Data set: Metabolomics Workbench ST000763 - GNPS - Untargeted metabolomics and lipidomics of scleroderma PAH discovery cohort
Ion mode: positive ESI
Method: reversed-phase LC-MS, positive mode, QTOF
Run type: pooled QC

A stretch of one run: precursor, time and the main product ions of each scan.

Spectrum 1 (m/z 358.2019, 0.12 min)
[
88.1166|2
98.9767|3
152.0621|3
165.0701|4
215.0208|4
229.0327|3
247.0538|5
256.9648|58
313.1501|3
317.0182|4
341.0939|100
]

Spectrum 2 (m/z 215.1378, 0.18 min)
[
69.9591|8
71.9383|5
89.0321|6
98.9709|5
112.9186|10
113.0306|4
113.9455|100
114.0307|3
131.0765|15
131.9552|13
154.9246|18
154.9699|79
155.0737|4
155.9907|4
156.0777|5
157.0895|3
172.9355|5
173.1219|38
174.0000|8
196.9374|4
197.1196|4
198.1242|15
]

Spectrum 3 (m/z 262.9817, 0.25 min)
[
82.9989|12
98.9764|5
101.0084|23
101.9500|10
101.9729|5
104.9928|38
105.0300|2
128.9545|3
142.9774|4
143.0177|15
143.0551|29
162.0014|12
162.0384|3
180.9770|7
202.9222|4
203.0325|14
203.0766|18
203.1125|34
204.9412|5
221.0984|5
222.0639|6
262.9807|100
]

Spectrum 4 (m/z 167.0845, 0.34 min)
[
108.0745|10
115.0465|9
125.0635|5
125.1008|9
127.0525|3
128.0561|7
139.0490|6
141.0610|10
151.0447|14
152.0542|73
163.0501|2
164.0557|9
165.0614|100
]

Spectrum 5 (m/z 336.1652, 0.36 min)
[
112.8980|48
113.0604|36
131.0310|15
138.9945|10
141.0784|7
156.0426|100
162.0528|8
162.1184|6
172.0244|8
223.0847|7
233.0288|17
247.1053|12
252.8554|27
253.8604|19
254.0228|11
254.1342|9
277.9117|10
298.0136|8
319.0737|22
319.1195|14
319.1382|6
319.1526|6
]

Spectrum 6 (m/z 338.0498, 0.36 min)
[
96.9222|2
112.8956|14
114.8940|9
158.0350|16
159.0440|30
174.0009|4
177.0516|9
195.0621|8
195.0700|5
207.0627|100
254.8506|6
255.8558|10
255.9817|4
275.1164|4
275.1286|13
285.1135|4
303.1216|77
321.1282|25
]

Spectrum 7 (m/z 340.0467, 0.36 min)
[
114.8918|40
159.0460|14
160.0315|18
176.0072|86
176.0592|19
176.0689|42
183.0051|29
208.0680|18
209.0651|47
242.0087|49
242.0770|100
254.8584|14
256.8598|18
257.9429|11
257.9885|41
258.0312|14
268.9773|61
280.1307|14
286.9862|53
305.1305|17
323.1085|66
323.1356|15
]

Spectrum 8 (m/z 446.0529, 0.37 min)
[
109.9167|30
112.8954|77
114.8931|37
136.9418|31
166.9567|23
167.9536|60
189.9786|49
191.9810|100
207.9686|19
208.0042|48
262.9265|29
264.7439|29
265.9933|65
269.1437|29
270.8234|29
281.9005|22
326.9654|48
347.9853|33
386.0789|65
386.0983|43
386.1586|43
386.1801|26
]

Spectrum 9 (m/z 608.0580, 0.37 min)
[
112.8945|35
136.9395|57
218.9395|36
234.9125|25
268.8308|19
278.8976|21
292.8735|100
294.8758|18
300.9429|52
307.0141|20
308.8408|23
316.9194|67
329.9723|20
332.8936|23
443.9159|25
456.8794|18
472.8564|19
480.9286|19
496.9141|17
509.9447|25
525.9566|17
554.8537|47
]

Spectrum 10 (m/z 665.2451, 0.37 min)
[
136.9401|16
292.8752|21
308.8560|12
315.1355|24
316.9184|12
403.0479|20
456.8883|13
461.1569|11
469.0866|20
501.0114|17
501.0382|19
529.2122|13
564.9340|19
567.0624|18
583.0302|12
587.2086|25
604.8939|12
605.2352|40
627.2255|12
647.2089|13
647.2358|24
665.2453|100
]

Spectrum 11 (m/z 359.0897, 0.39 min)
[
96.9231|5
112.8959|40
120.9646|2
136.9385|5
195.0365|1
218.9424|3
260.9293|10
276.9010|46
299.1361|6
359.0887|100
]

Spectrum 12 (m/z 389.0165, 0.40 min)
[
291.0382|10
307.0130|100
389.0138|38
]

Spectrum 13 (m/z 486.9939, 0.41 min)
[
136.9391|2
291.0375|3
307.0129|100
389.0155|13
404.9891|3
486.9922|42
]

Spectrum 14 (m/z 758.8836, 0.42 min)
[
136.9395|13
218.9417|17
234.9148|14
284.9706|5
300.9479|25
307.0153|5
316.9189|42
332.8933|8
382.9469|6
398.9222|18
414.9025|5
464.9529|7
480.9256|40
496.9030|18
562.9291|20
562.9828|3
578.9038|53
594.8747|15
658.8994|4
660.9048|22
676.8770|5
758.8759|100
]

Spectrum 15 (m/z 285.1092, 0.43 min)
[
104.9940|3
120.9660|26
136.9381|2
165.0079|1
170.0986|1
186.9974|2
187.1244|2
197.0869|1
198.0915|3
199.0844|3
200.0945|1
202.9680|53
215.1154|3
224.9496|1
225.0480|2
226.0900|2
227.0797|2
228.0902|9
241.0873|2
242.0985|2
243.1117|23
285.1117|100
]

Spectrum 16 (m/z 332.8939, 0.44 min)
[
136.9397|100
234.9162|83
332.8933|35
]

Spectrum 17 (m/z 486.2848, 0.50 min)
[
55.0577|1
83.0874|4
100.1133|42
105.0711|4
121.0654|1
267.1216|1
387.1785|12
484.7388|1
486.2831|100
]

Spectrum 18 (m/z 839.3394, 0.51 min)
[
425.1358|49
453.1667|100
839.3384|14
]

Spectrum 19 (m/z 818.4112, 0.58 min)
[
119.0854|12
135.0796|3
267.1222|2
281.1376|6
387.1799|27
404.2062|14
415.2113|100
432.2383|48
818.4102|25
]

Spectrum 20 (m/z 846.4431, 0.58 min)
[
119.0852|14
135.0800|6
281.1378|13
295.1170|4
397.2007|5
415.2094|100
432.2363|46
846.4391|17
]

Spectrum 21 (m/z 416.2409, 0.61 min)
[
91.0552|2
107.0866|2
119.0859|100
120.0891|60
133.0651|2
135.0804|8
136.0838|5
282.1410|3
296.1213|2
]

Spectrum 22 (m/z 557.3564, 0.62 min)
[
143.1162|15
143.1541|100
363.1340|2
453.1670|3
497.2007|11
557.3630|11
]

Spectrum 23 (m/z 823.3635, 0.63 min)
[
409.1623|12
437.1924|100
823.3717|33
]

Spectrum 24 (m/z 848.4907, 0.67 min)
[
119.0857|17
120.0889|7
135.0803|5
281.1378|7
282.1414|5
415.2112|71
416.2151|100
417.2179|68
432.2379|31
433.2419|45
434.2442|32
]

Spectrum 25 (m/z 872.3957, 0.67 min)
[
119.0849|2
415.2102|13
432.2344|6
441.2038|11
453.1677|7
454.1678|17
455.1690|62
456.1707|100
457.1714|87
458.1765|41
458.2379|5
]

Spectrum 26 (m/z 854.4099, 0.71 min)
[
437.1918|51
438.1956|99
439.1983|100
440.2010|50
854.4019|65
]

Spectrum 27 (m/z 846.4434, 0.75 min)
[
119.0855|11
135.0804|4
281.1384|11
295.1173|3
397.2011|3
415.2102|100
432.2374|28
846.4404|12
]

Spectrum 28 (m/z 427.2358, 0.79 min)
[
59.0623|21
89.0623|1
100.1114|1
101.1102|1
119.0870|1
121.0970|1
126.1269|1
133.0608|1
133.0944|1
135.1195|1
161.1344|1
344.9698|1
364.2912|1
374.2748|1
391.2882|1
409.3163|4
409.3433|1
410.3242|1
427.2348|100
]

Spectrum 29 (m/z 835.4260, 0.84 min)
[
287.1469|3
420.2067|4
421.2190|100
437.1936|27
835.4214|49
]

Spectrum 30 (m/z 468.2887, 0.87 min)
[
83.0868|3
100.1137|24
124.9975|2
133.0638|1
184.0718|19
239.1545|6
283.1758|3
331.1268|7
339.0303|2
377.0844|2
387.1988|2
390.3392|2
395.0997|10
404.3638|1
414.3427|3
415.3243|6
427.1429|4
433.1529|4
433.3321|5
451.1651|32
451.3463|7
468.2892|100
]

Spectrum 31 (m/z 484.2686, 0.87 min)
[
83.0869|11
88.0776|31
88.1138|100
100.1137|98
119.0857|6
133.0655|33
251.1277|42
291.2366|6
385.1988|7
395.3323|4
397.1986|12
403.3593|24
413.3423|23
424.1363|4
431.3547|44
449.3593|28
467.3707|28
]

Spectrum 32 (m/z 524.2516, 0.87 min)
[
331.1302|15
339.0378|2
377.0899|6
387.1935|9
395.1028|18
433.1544|7
451.1643|100
507.2264|8
524.2531|16
]

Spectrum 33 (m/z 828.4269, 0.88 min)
[
119.0864|16
135.0785|2
247.1273|2
263.1279|18
397.2007|100
414.2265|98
415.2101|40
432.2389|19
437.1921|3
438.1916|3
444.2559|4
460.2716|12
828.4318|32
]

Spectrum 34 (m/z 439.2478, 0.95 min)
[
83.0509|4
91.0560|3
111.0456|5
117.0681|3
119.0854|100
133.0661|12
219.1043|2
261.1133|44
263.1291|4
277.1076|5
304.1351|2
305.1721|8
319.0074|4
340.1957|2
385.3116|4
403.3165|3
404.2619|2
421.3377|6
439.2469|71
]

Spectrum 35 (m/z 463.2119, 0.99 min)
[
59.0640|13
117.0128|2
119.0827|5
120.0901|5
135.0755|4
181.0152|2
227.0222|7
359.2025|5
381.1059|3
403.0126|4
403.2095|19
418.2173|3
422.1840|19
430.0923|7
433.1938|9
445.3143|5
445.3431|5
463.2095|100
]

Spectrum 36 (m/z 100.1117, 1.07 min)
[
53.0450|2
55.0577|100
83.0881|68
100.1143|80
]

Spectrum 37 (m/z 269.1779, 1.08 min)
[
80.9754|6
82.9773|4
83.0898|2
98.9844|92
99.0214|3
99.9922|2
100.9892|100
123.1211|2
144.1556|2
155.0453|8
156.0490|12
157.0506|25
184.0978|2
212.1095|7
213.1143|28
233.2225|2
251.1332|4
269.1763|56
]

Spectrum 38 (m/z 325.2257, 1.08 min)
[
59.0632|100
88.1154|2
98.0970|5
98.9861|4
175.1500|3
193.1587|2
208.1657|4
211.1715|3
265.1398|3
265.1520|6
267.1718|4
307.2706|2
325.2252|95
]

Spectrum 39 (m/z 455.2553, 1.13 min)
[
59.0629|59
100.1118|1
119.0948|2
391.3574|3
401.3239|2
419.3549|4
455.2550|100
]

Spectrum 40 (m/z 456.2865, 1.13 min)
[
59.0630|11
60.0649|2
60.0843|1
88.1157|1
98.0975|1
119.0868|2
133.0674|2
156.1395|14
173.1295|1
263.1320|1
375.3195|1
385.3135|1
393.3367|1
397.2021|5
398.2390|1
402.3679|1
403.3197|1
421.3201|1
438.2874|1
439.2672|1
439.3444|2
456.2818|100
]

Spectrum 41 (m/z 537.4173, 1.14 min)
[
105.0723|10
133.0644|13
134.0674|10
372.9579|7
389.3362|11
394.0978|22
400.1832|22
449.1596|9
450.1588|27
450.1849|12
466.3810|8
477.2779|12
477.2901|9
501.2104|8
501.4005|25
502.3984|18
519.2449|10
519.4025|67
520.2442|100
520.2853|9
520.4174|17
537.4254|84
]

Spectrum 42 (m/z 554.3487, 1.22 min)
[
100.1133|9
119.0850|6
184.0748|4
211.1989|2
391.3546|2
405.2873|2
413.2677|36
425.1113|2
455.2428|12
465.3781|2
483.2506|4
495.1660|2
495.3308|2
496.3177|2
501.3853|3
507.2456|5
519.4052|20
537.1984|2
537.3358|2
537.4138|14
542.3171|5
554.3412|100
]

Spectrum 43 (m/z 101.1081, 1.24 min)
[
55.0570|12
56.0606|18
59.0627|42
60.0445|1
60.0489|3
83.0868|4
84.0913|29
101.1097|100
]

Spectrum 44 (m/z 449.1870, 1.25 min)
[
83.0490|3
117.0102|9
135.0161|1
147.0207|8
147.1146|2
149.0422|2
159.0219|3
165.0267|2
179.0472|1
213.0082|3
215.0761|2
224.0552|2
243.0172|28
267.1170|1
280.1190|2
337.0114|3
361.0904|7
371.2022|1
376.1147|7
417.1635|13
432.1773|20
449.1837|100
]

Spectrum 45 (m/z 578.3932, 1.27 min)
[
104.1079|3
184.0732|16
451.1665|3
502.3286|6
520.3394|100
561.2735|3
578.3893|13
]

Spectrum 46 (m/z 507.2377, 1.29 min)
[
59.0621|23
89.0635|1
133.0832|1
365.2694|2
366.2737|16
414.7550|2
425.2204|9
447.1728|4
447.1956|1
490.1937|2
490.2265|3
507.2417|100
]

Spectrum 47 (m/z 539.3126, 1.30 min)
[
104.1065|9
125.0023|1
162.9444|1
184.0745|3
240.1006|1
296.0615|1
319.1925|6
337.2733|5
375.2085|2
379.2868|2
455.1879|12
479.3190|1
502.2447|5
502.3270|15
503.4079|6
504.3893|3
504.4192|6
509.7858|7
520.3287|2
521.4164|13
537.0981|2
539.3129|100
]

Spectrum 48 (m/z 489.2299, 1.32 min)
[
59.0629|24
105.0723|2
119.0825|2
119.0928|1
120.0905|1
133.0639|9
134.0694|6
135.0816|3
136.0820|2
141.0909|2
233.1186|3
234.1207|2
249.1111|6
250.1107|5
250.1296|1
292.1621|3
310.1658|1
335.1766|1
416.1961|3
472.2663|5
472.2813|3
489.2277|100
]

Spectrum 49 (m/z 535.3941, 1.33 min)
[
88.1110|1
147.0848|1
325.2728|1
339.2498|27
363.1803|2
369.2778|1
453.1621|1
475.1500|1
475.2951|4
476.2286|2
481.3835|2
482.3719|2
490.2220|4
490.2426|1
500.3845|2
517.3774|7
517.4038|3
518.2056|4
518.3940|2
526.3555|2
527.3587|1
535.3954|100
]

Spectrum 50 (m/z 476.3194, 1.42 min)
[
74.0981|41
133.0841|2
147.1201|2
223.0533|3
243.0268|2
335.1714|3
364.1759|3
375.1104|5
393.2370|4
431.1751|100
441.3217|4
458.3571|3
459.2963|4
474.7858|4
476.3208|67
]

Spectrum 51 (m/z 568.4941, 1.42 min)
[
83.0882|3
100.1126|18
104.1088|8
133.0905|2
146.9821|8
184.0737|11
363.2862|8
385.2700|4
469.3880|5
508.2632|4
508.3333|11
509.2634|100
510.3433|3
533.4154|5
550.3251|4
566.5298|3
568.4935|52
]

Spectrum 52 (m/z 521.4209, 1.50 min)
[
104.1082|16
105.1107|5
124.9995|5
184.0726|100
185.0737|27
263.2334|4
338.2757|6
379.2863|4
391.3586|9
448.1704|4
462.2587|15
465.1826|6
467.3851|7
485.3919|7
503.3339|54
503.4081|19
504.2480|13
521.4189|89
]

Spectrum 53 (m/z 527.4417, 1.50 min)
[
59.0629|18
104.1073|6
113.0957|2
113.1114|1
125.1050|5
317.1806|1
338.2807|1
425.1586|1
425.2022|1
443.2538|3
484.2350|4
497.7708|2
510.2566|2
510.2662|4
510.3247|7
510.4240|2
519.3272|1
525.6247|1
527.4419|100
]

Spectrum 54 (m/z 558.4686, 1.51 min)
[
89.0615|16
133.0865|29
134.0910|7
135.0918|4
177.1106|11
178.1167|7
281.2440|5
317.2693|6
328.2058|5
347.2935|9
371.2274|26
372.2337|62
373.2334|82
469.3989|5
487.4169|13
499.2189|12
505.4182|34
523.4283|100
527.3144|5
528.3022|6
540.4303|6
541.4332|77
]

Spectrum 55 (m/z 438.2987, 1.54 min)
[
55.0575|2
83.0881|9
100.1120|57
107.0836|3
135.1166|3
189.1257|3
239.1464|9
253.1288|5
277.2040|3
318.1777|2
339.1969|3
361.3118|5
367.2934|3
378.1517|3
378.1901|5
385.3106|7
385.3262|4
403.3187|12
421.2469|3
421.3312|6
421.3494|9
438.3010|100
]

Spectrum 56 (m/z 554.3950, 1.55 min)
[
104.1073|3
184.0731|14
478.3286|8
496.3389|100
554.3933|13
]

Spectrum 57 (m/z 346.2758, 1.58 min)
[
70.0686|3
98.9857|32
115.1273|3
119.0845|3
130.0682|2
174.9930|12
176.9905|12
186.9951|2
187.1139|3
214.0504|4
240.0312|2
251.0023|14
252.9996|15
293.2823|4
302.0308|3
311.2225|4
328.0093|4
329.0038|62
329.0812|2
329.1740|3
329.2418|7
346.2729|100
]

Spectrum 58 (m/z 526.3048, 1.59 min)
[
100.1153|10
101.1100|3
104.1036|7
119.0853|3
147.1138|3
162.9460|3
175.0979|5
177.1133|5
184.0697|4
203.0066|3
262.0768|11
327.1911|3
341.1800|16
385.2679|12
459.2456|14
466.1479|28
467.2441|4
483.2456|11
509.3696|18
509.4107|8
518.3240|6
526.3011|100
]

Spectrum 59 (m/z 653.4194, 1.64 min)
[
104.1069|9
184.0718|5
203.0072|7
262.0839|4
459.2416|4
475.2056|3
496.3286|2
522.3355|3
526.3048|100
534.2867|9
577.1612|8
589.1832|2
593.2404|7
594.3206|11
595.3797|9
616.1743|5
636.2241|7
636.3766|2
653.4149|45
]

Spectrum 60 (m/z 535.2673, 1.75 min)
[
59.0633|100
104.1050|4
105.0786|14
105.1118|6
119.0909|8
120.0876|21
183.0454|8
229.0174|7
235.1507|4
255.1511|9
256.9674|7
263.1285|7
363.1698|14
414.9596|18
475.2882|38
475.3118|16
476.2323|32
518.2607|54
518.2822|17
]

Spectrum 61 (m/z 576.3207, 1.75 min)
[
100.1137|10
119.0846|2
165.0303|3
183.0397|11
229.0029|33
271.0536|3
379.1094|12
423.2194|2
435.1686|92
477.2180|84
516.1450|2
520.3281|2
559.2941|9
576.3226|100
]

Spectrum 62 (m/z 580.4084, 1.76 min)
[
104.1071|2
184.0730|11
504.3429|6
522.3557|100
580.4070|15
]

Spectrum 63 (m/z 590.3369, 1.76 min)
[
100.1118|6
165.0300|4
183.0408|9
229.0022|27
379.1058|9
435.1703|100
491.2308|48
510.4349|3
590.3362|72
]
